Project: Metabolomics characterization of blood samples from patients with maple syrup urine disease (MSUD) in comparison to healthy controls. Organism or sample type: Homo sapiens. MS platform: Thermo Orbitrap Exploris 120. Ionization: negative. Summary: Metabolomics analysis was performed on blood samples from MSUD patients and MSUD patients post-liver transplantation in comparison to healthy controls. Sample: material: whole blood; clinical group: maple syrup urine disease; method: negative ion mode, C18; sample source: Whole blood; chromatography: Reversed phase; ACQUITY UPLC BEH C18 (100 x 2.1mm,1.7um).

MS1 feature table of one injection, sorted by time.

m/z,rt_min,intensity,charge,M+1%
568.399,2.74,7.6e4,-,-
830.520,2.74,7.3e4,-,-
591.390,2.74,5.5e4,-,-
849.595,2.74,4.8e4,1,65
241.181,2.74,4.5e4,-,-
844.658,2.74,4.1e4,-,-
554.479,2.74,4.0e4,-,-
847.627,2.75,5.8e5,-,-
165.041,2.75,1.2e5,-,-
912.595,2.75,9.0e4,-,-
893.681,2.75,4.2e4,-,-
369.301,2.76,1.4e5,1,20
580.495,2.76,7.5e4,-,-
555.442,2.76,5.4e4,-,-
569.498,2.76,4.0e4,-,-
127.001,2.76,6.7e5,-,-
466.330,2.76,1.1e5,-,-
793.580,2.77,3.6e5,-,-
93.846,2.77,2.6e5,-,-
594.510,2.77,2.0e5,1,42
435.348,2.77,8.0e4,-,-
217.050,2.77,6.9e4,-,-
746.496,2.77,6.1e4,-,-
255.197,2.77,4.3e4,-,-
926.610,2.77,1.6e5,1,53
492.363,2.77,1.3e5,-,-
568.495,2.77,1.2e5,-,-
597.485,2.77,6.6e4,-,-
771.573,2.77,4.8e4,-,-
397.332,2.77,4.9e4,-,-
415.322,2.77,4.5e4,-,-
105.017,2.78,5.7e5,-,-
171.030,2.78,6.5e4,-,-
92.289,2.78,6.1e4,-,-
705.487,2.78,5.6e4,-,-
872.565,2.78,5.0e4,-,-
913.598,2.78,5.0e4,-,-
191.071,2.78,4.7e4,-,-
389.289,2.78,5.5e5,1,21
367.358,2.78,2.8e5,-,-
629.555,2.78,1.6e5,1,47
779.581,2.78,1.1e5,-,-
368.242,2.78,9.7e4,-,-
615.539,2.78,7.3e4,-,-
772.512,2.78,7.1e4,1,68
820.562,2.78,6.8e4,-,-
581.498,2.78,5.5e4,-,-
205.087,2.78,5.4e4,-,-
730.629,2.78,5.2e4,-,-
171.139,2.78,4.9e4,-,-
852.611,2.78,4.7e4,-,-
143.021,2.78,4.2e4,-,-
365.267,2.79,7.8e5,1,22
127.001,2.79,7.3e5,-,-
158.939,2.79,6.7e5,-,-
70.816,2.79,3.2e5,-,-
351.252,2.79,1.7e5,-,-
381.241,2.79,1.2e5,-,-
93.957,2.79,1.1e5,-,-
848.587,2.79,1.1e5,-,-
770.498,2.79,1.1e5,-,-
575.468,2.79,1.0e5,1,41
459.226,2.79,8.1e4,-,-
70.816,2.79,7.3e4,-,-
82.505,2.79,6.9e4,-,-
460.224,2.79,6.4e4,-,-
71.067,2.79,6.1e4,-,-
117.056,2.79,5.7e4,-,-
135.895,2.79,5.7e4,-,-
122.023,2.79,4.9e4,-,-
149.034,2.79,4.5e4,-,-
388.292,2.79,2.9e5,1,14
794.584,2.79,1.4e5,-,-
344.285,2.79,1.1e5,-,-
679.471,2.79,7.1e4,-,-
383.189,2.79,7.0e4,-,-
729.625,2.79,6.9e4,-,-
874.580,2.79,5.6e4,-,-
134.011,2.79,4.2e4,-,-
329.270,2.80,5.4e5,1,26
345.282,2.80,4.3e5,1,24
848.563,2.80,1.7e5,1,61
743.599,2.80,5.9e4,-,-
724.528,2.80,5.1e4,-,-
287.994,2.80,3.8e5,-,-
848.629,2.80,1.7e5,-,-
335.296,2.80,1.5e5,-,-
403.306,2.80,1.3e5,-,-
553.375,2.80,1.0e5,1,35
539.505,2.80,9.0e4,-,-
368.362,2.80,8.9e4,-,-
892.608,2.80,6.4e4,-,-
834.613,2.80,5.8e4,-,-
850.634,2.80,5.7e4,-,-
219.030,2.80,5.0e4,-,-
928.622,2.80,4.8e4,-,-
605.406,2.80,4.4e4,-,-
461.364,2.80,4.2e4,-,-
539.359,2.80,4.1e4,-,-
169.087,2.80,4.1e4,-,-
343.285,2.81,1.0e5,-,-
147.047,2.81,4.8e4,-,-
99.926,2.81,4.5e4,-,-
417.322,2.81,3.6e5,1,27
847.584,2.81,2.2e5,-,-
911.566,2.81,9.3e4,1,74
846.551,2.81,5.9e4,-,-
79.726,2.82,7.4e4,-,-
815.527,2.82,5.8e4,-,-
196.025,2.82,5.5e4,-,-
718.530,2.82,4.5e5,-,-
852.576,2.82,3.0e5,1,63
79.614,2.82,1.9e5,-,-
577.484,2.82,6.4e4,-,-
286.272,2.82,4.6e4,-,-
748.528,2.83,9.2e4,-,-
491.320,2.83,7.0e4,-,-
187.061,2.83,5.2e4,-,-
597.485,2.83,5.1e4,-,-
700.493,2.83,4.9e4,-,-
235.979,2.83,4.2e4,-,-
383.317,2.83,8.5e4,-,-
213.150,2.83,5.1e4,-,-
461.343,2.83,4.7e4,-,-
407.310,2.84,7.3e4,-,-
596.498,2.84,5.4e4,-,-
771.501,2.84,4.6e4,-,-
818.522,2.84,4.4e4,-,-
144.032,2.84,4.3e4,-,-
323.296,2.84,4.0e4,-,-
922.579,2.84,1.5e5,1,55
816.533,2.84,6.3e4,-,-
171.030,2.84,5.0e4,-,-
912.507,2.84,4.1e4,-,-
843.584,2.85,2.2e5,-,-
325.311,2.85,1.8e5,-,-
98.395,2.85,1.6e5,-,-
793.558,2.85,5.7e4,-,-
91.841,2.85,5.6e4,-,-
909.566,2.85,5.4e4,-,-
121.035,2.85,4.1e4,-,-
93.398,2.85,2.7e5,-,-
411.384,2.85,1.6e5,1,41
843.551,2.85,1.6e5,1,68
93.509,2.85,1.1e5,-,-
133.027,2.85,5.1e4,-,-
852.611,2.85,5.1e4,-,-
177.038,2.85,4.9e4,-,-
143.991,2.85,4.5e4,-,-
543.442,2.85,4.1e4,-,-
791.542,2.86,1.5e5,-,-
443.247,2.86,7.9e4,-,-
770.569,2.86,7.5e4,-,-
735.565,2.86,6.5e4,1,47
506.336,2.86,6.3e4,-,-
877.663,2.86,5.6e4,-,-
212.979,2.86,4.8e4,-,-
519.348,2.86,6.1e5,1,40
697.481,2.86,2.2e5,-,-
814.524,2.86,1.2e5,-,-
98.507,2.86,8.2e4,-,-
908.564,2.86,7.9e4,-,-
407.301,2.86,7.8e4,-,-
678.604,2.86,5.4e4,-,-
123.019,2.86,5.0e4,-,-
397.332,2.86,4.7e4,-,-
678.540,2.86,4.4e4,-,-
147.947,2.86,4.2e4,-,-
708.498,2.86,7.3e4,-,-
734.514,2.86,5.0e4,-,-
854.583,2.86,4.6e4,-,-
341.109,2.86,4.5e4,-,-
734.554,2.87,9.4e4,-,-
505.333,2.87,2.0e5,-,-
235.979,2.87,6.4e4,-,-
122.035,2.87,4.1e4,-,-
491.360,2.88,3.8e5,-,-
561.380,2.88,1.1e5,1,48
849.631,2.88,1.1e5,-,-
326.315,2.88,6.1e4,-,-
248.973,2.88,4.2e4,-,-
557.458,2.88,1.7e5,-,-
845.675,2.88,7.9e4,-,-
920.631,2.88,5.9e4,-,-
156.945,2.88,4.1e4,-,-
105.017,2.89,5.3e5,-,-
582.530,2.89,6.5e4,-,-
171.030,2.89,5.6e4,-,-
780.588,2.89,5.1e4,-,-
239.067,2.89,4.5e4,-,-
898.580,2.89,4.1e4,-,-
125.900,2.89,4.1e4,-,-
733.550,2.89,2.2e5,-,-
749.572,2.89,9.5e4,-,-
387.327,2.89,7.0e4,-,-
122.023,2.89,5.2e4,-,-
773.582,2.89,5.1e4,-,-
792.553,2.90,9.5e4,-,-
558.461,2.90,6.9e4,-,-
827.520,2.90,4.9e4,-,-
